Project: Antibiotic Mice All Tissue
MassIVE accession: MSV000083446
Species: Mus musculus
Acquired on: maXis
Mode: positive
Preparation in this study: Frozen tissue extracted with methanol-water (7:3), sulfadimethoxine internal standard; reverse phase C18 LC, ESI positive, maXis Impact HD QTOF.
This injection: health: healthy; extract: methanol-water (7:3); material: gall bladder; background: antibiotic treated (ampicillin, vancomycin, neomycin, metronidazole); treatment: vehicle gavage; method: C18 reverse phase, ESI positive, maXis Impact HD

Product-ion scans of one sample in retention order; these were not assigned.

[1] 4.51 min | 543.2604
```
1) 462.2647 100
2) 463.2664 35
3) 337.2524 27
4) 480.2822 25
5) 534.1953 25
6) 516.1927 17
7) 535.2009 15
8) 126.0179 12
9) 338.2525 10
10) 355.2622 10
11) 287.1316 8
12) 199.1503 8
13) 300.1344 8
14) 481.2896 8
```

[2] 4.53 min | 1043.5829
```
1) 516.2998 100
2) 498.2865 65
3) 1031.5950 55
4) 480.2775 47
5) 1032.5931 45
6) 462.2640 27
7) 1033.5697 23
8) 517.2999 20
9) 499.2902 17
10) 533.3317 16
11) 481.2760 13
12) 534.3319 9
13) 1034.5940 8
14) 463.2755 8
```

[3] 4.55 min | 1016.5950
```
1) 462.2676 100
2) 480.2778 94
3) 498.2906 67
4) 463.2689 46
5) 516.3048 39
6) 499.2935 20
7) 481.2894 15
8) 337.2573 12
9) 500.3031 9
10) 482.2795 8
11) 464.2768 7
12) 501.3064 7
13) 517.2985 7
14) 480.2219 6
```

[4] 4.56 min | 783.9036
```
1) 538.2807 100
2) 462.2690 83
3) 480.2804 74
4) 498.2882 72
5) 516.2961 51
6) 481.2767 38
7) 463.2652 29
8) 539.2847 29
9) 499.2953 25
10) 517.3156 13
11) 337.2559 11
12) 520.2748 10
13) 464.2646 10
14) 540.2898 8
```

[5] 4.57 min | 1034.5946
```
1) 462.2669 100
2) 498.2884 98
3) 480.2780 96
4) 516.2990 55
5) 1031.5916 35
6) 499.2914 34
7) 481.2811 31
8) 463.2704 31
9) 1032.5957 23
10) 517.3023 18
11) 500.2888 10
12) 464.2680 9
13) 482.2783 9
14) 518.2983 6
```

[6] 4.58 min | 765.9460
```
1) 462.2690 100
2) 498.2923 75
3) 480.2802 74
4) 516.2986 37
5) 463.2720 33
6) 481.2787 30
7) 499.2846 17
8) 498.2410 16
9) 464.2713 15
10) 482.2840 13
11) 337.2457 12
12) 500.2926 10
13) 517.3128 8
14) 319.2461 7
```

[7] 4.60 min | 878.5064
```
1) 462.2667 100
2) 463.2693 50
3) 498.2820 39
4) 480.2774 37
5) 481.2812 21
6) 363.2104 13
7) 337.2677 10
8) 319.2374 10
9) 228.1417 9
10) 499.2973 9
11) 517.3004 6
12) 233.0914 6
13) 482.2893 6
14) 722.3528 6
```

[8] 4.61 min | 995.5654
```
1) 516.2978 100
2) 498.2854 54
3) 480.2782 50
4) 462.2690 40
5) 499.2869 28
6) 481.2729 18
7) 463.2740 13
8) 517.2938 11
9) 518.3096 8
10) 478.2166 8
11) 467.3284 7
12) 186.0723 7
13) 500.2829 7
14) 462.2272 7
```

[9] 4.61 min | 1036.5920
```
1) 462.2669 100
2) 498.2880 90
3) 480.2771 87
4) 463.2705 72
5) 481.2815 58
6) 499.2912 54
7) 516.2983 42
8) 500.2874 30
9) 464.2709 27
10) 517.2997 26
11) 482.2767 23
12) 1032.5912 19
13) 518.2972 14
14) 1033.5927 12
```

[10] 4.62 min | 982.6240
```
1) 480.2782 100
2) 462.2681 93
3) 498.2888 56
4) 463.2735 40
5) 516.3006 36
6) 481.2795 22
7) 499.2909 21
8) 517.3016 13
9) 337.2470 8
10) 464.2684 6
11) 464.2921 5
12) 482.2703 5
```

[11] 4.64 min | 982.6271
```
1) 480.2780 100
2) 462.2662 91
3) 498.2876 70
4) 516.2981 39
5) 481.2805 27
6) 463.2681 25
7) 499.2927 17
8) 517.2995 16
9) 482.2807 10
10) 337.2502 8
11) 464.2651 7
12) 500.2839 6
13) 413.2991 5
```

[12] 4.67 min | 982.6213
```
1) 462.2650 100
2) 480.2783 88
3) 498.2874 56
4) 463.2698 36
5) 481.2798 29
6) 516.2963 29
7) 499.2888 18
8) 430.2924 14
9) 517.2999 12
10) 337.2545 11
11) 464.2721 9
12) 482.2804 8
13) 448.3099 7
14) 500.2892 6
```

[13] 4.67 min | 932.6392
```
1) 430.2949 100
2) 431.2989 33
3) 448.3043 33
4) 412.2834 22
5) 466.3145 14
6) 449.3101 12
7) 413.3001 11
8) 337.2488 9
9) 395.2935 9
10) 355.2587 6
11) 432.3056 5
12) 462.2676 5
13) 480.2732 4
14) 319.2415 4
```

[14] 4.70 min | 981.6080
```
1) 480.2797 100
2) 462.2670 91
3) 498.2901 52
4) 481.2790 38
5) 464.2845 31
6) 516.2978 26
7) 499.2908 21
8) 463.2659 18
9) 466.2027 16
10) 337.2496 16
11) 431.3065 14
12) 465.2902 13
13) 188.0740 10
14) 209.1244 9
```

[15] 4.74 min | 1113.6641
```
1) 520.3100 100
2) 556.3324 33
3) 521.3127 33
4) 522.3204 21
5) 557.3346 11
6) 502.2993 11
7) 538.3187 8
8) 523.3258 6
9) 558.3387 5
10) 540.3319 4
```

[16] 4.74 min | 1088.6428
```
1) 520.3083 100
2) 521.3104 40
3) 556.3305 39
4) 522.3190 26
5) 494.2929 21
6) 476.2824 20
7) 512.3032 16
8) 502.2996 14
9) 530.3138 13
10) 557.3360 12
11) 538.3173 8
12) 523.3203 7
13) 477.2879 7
14) 531.3167 6
```

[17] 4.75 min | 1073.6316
```
1) 520.3052 100
2) 521.3077 38
3) 556.3284 33
4) 522.3173 30
5) 502.2973 14
6) 480.2763 13
7) 462.2660 12
8) 557.3312 12
9) 498.2852 12
10) 516.2960 9
11) 523.3214 8
12) 538.3181 8
13) 558.3333 7
14) 514.2820 6
```

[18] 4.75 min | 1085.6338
```
1) 520.3093 100
2) 556.3325 37
3) 521.3133 29
4) 476.2830 16
5) 512.3078 15
6) 494.2919 14
7) 522.3200 14
8) 530.3152 14
9) 557.3347 11
10) 502.2993 10
11) 538.3195 9
12) 495.3022 6
13) 513.3049 5
14) 477.2856 5
```

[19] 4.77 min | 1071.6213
```
1) 520.3068 100
2) 556.3278 34
3) 521.3099 32
4) 502.2954 12
5) 522.3130 12
6) 538.3149 9
7) 557.3293 8
8) 498.2865 8
9) 462.2636 7
10) 480.2764 7
11) 503.2996 5
12) 516.2959 5
```

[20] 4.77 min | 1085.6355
```
1) 520.3085 100
2) 556.3291 46
3) 521.3152 33
4) 502.3011 22
5) 476.2855 16
6) 512.3116 15
7) 522.3181 15
8) 530.3198 13
9) 538.3088 10
10) 557.3398 10
11) 494.3250 8
12) 523.3253 8
13) 126.0209 7
14) 531.3110 6
```

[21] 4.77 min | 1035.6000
```
1) 520.2972 100
2) 502.2900 24
3) 521.3025 23
4) 522.3120 22
5) 556.3166 15
6) 462.2586 10
7) 480.2658 9
8) 538.3018 8
9) 498.2791 8
10) 557.3230 7
11) 516.2839 6
12) 504.3155 6
13) 503.2979 6
14) 463.2670 4
```

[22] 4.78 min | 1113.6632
```
1) 522.3269 100
2) 520.3132 79
3) 521.3154 27
4) 523.3322 26
5) 556.3331 25
6) 504.3176 13
7) 502.3002 12
8) 558.3490 10
9) 538.3227 8
10) 540.3369 7
11) 557.3391 7
12) 524.3264 6
```

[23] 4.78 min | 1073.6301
```
1) 522.3218 100
2) 520.3058 46
3) 523.3261 31
4) 498.2855 20
5) 462.2626 18
6) 480.2759 17
7) 521.3107 17
8) 556.3307 14
9) 504.3120 14
10) 558.3448 13
11) 524.3229 10
12) 516.2983 10
13) 502.2932 7
14) 499.2933 6
```

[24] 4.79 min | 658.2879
```
1) 151.0751 100
2) 191.1047 80
3) 205.1210 33
4) 332.1892 28
5) 126.0204 23
6) 175.0762 17
7) 357.2458 16
8) 247.1027 15
9) 217.0858 15
10) 192.1067 14
11) 217.1215 14
12) 482.2517 14
13) 109.1025 13
14) 152.0767 13
```

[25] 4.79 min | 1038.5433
```
1) 522.3220 100
2) 520.3077 43
3) 523.3242 40
4) 521.3185 16
5) 502.2976 14
6) 504.3193 14
7) 480.2730 12
8) 524.3278 10
9) 556.3364 8
10) 505.3187 7
11) 558.3394 6
12) 462.2621 6
13) 538.3143 5
14) 540.3539 5
```

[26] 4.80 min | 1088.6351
```
1) 522.3242 100
2) 520.3129 28
3) 523.3356 26
4) 521.3162 23
5) 504.3225 20
6) 558.3453 13
7) 556.3348 13
8) 524.3232 9
9) 505.3257 7
10) 559.3470 6
11) 502.3087 6
12) 538.3265 5
13) 498.2941 5
14) 518.2948 5
```

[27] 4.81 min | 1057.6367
```
1) 522.3212 100
2) 520.3061 40
3) 523.3249 29
4) 464.2790 21
5) 504.3118 18
6) 556.3287 14
7) 521.3109 12
8) 538.3178 11
9) 558.3404 11
10) 524.3243 10
11) 540.3286 10
12) 502.2953 9
13) 482.2917 9
14) 465.2835 7
```

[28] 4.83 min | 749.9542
```
1) 464.2814 100
2) 482.2925 32
3) 465.2856 31
4) 483.2956 11
5) 466.2842 8
6) 500.3026 7
7) 462.2663 4
```

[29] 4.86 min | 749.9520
```
1) 464.2804 100
2) 482.2904 30
3) 465.2829 29
4) 483.2932 9
5) 466.2825 8
6) 500.3019 6
```

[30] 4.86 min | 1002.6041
```
1) 464.2828 100
2) 482.2935 36
3) 465.2859 32
4) 483.2968 12
5) 466.2843 10
6) 500.3040 9
7) 999.6019 5
```
